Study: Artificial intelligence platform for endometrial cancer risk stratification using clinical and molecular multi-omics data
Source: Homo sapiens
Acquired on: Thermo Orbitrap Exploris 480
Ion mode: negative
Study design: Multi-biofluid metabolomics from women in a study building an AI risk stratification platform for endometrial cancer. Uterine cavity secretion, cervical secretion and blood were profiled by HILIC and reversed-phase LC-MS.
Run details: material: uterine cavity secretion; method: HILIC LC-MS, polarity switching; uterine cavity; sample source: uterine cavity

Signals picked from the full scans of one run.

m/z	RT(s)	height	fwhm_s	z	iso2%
282.029	186	1.4e6	5	-	-
132.900	186	1.2e6	11	-	-
112.015	186	1.1e6	28	-	-
471.242	186	8.5e5	7	-	-
297.095	186	8.3e5	12	-	-
198.840	186	8.3e5	19	-	-
96.960	186	7.2e5	26	-	-
735.522	186	5.3e5	7	-	-
133.014	186	5.2e5	24	-	-
743.543	186	5.2e5	7	-	-
138.971	186	4.8e5	14	-	-
83.025	186	4.7e5	30	-	-
232.011	186	4.5e5	6	-	-
75.517	186	3.9e5	3	-	-
242.176	186	3.7e5	25	-	-
519.405	186	3.1e5	11	-	-
196.002	186	2.7e5	5	-	-
137.987	187	3.3e6	4	-	-
375.120	187	2.6e6	7	1	-
237.091	187	1.9e6	4	-	-
510.253	187	1.6e6	6	1	-
387.149	187	1.1e6	3	-	-
93.046	187	9.3e5	6	-	-
481.281	187	8.5e5	7	-	-
124.972	187	5.7e5	12	-	-
772.513	187	5.0e5	4	-	-
310.174	187	4.0e5	22	-	-
551.395	187	3.8e5	7	-	-
513.272	187	3.2e5	7	-	-
245.067	187	3.2e5	5	-	-
371.244	187	2.5e5	7	-	-
112.023	188	2.6e6	6	-	-
354.983	188	2.4e6	5	1	-
321.037	188	1.1e6	5	-	-
208.007	188	5.5e5	8	-	-
533.092	188	5.2e5	15	-	-
557.935	188	5.0e5	5	-	-
277.156	188	4.2e5	5	-	-
137.024	188	4.0e5	5	-	-
365.027	188	3.9e5	5	-	-
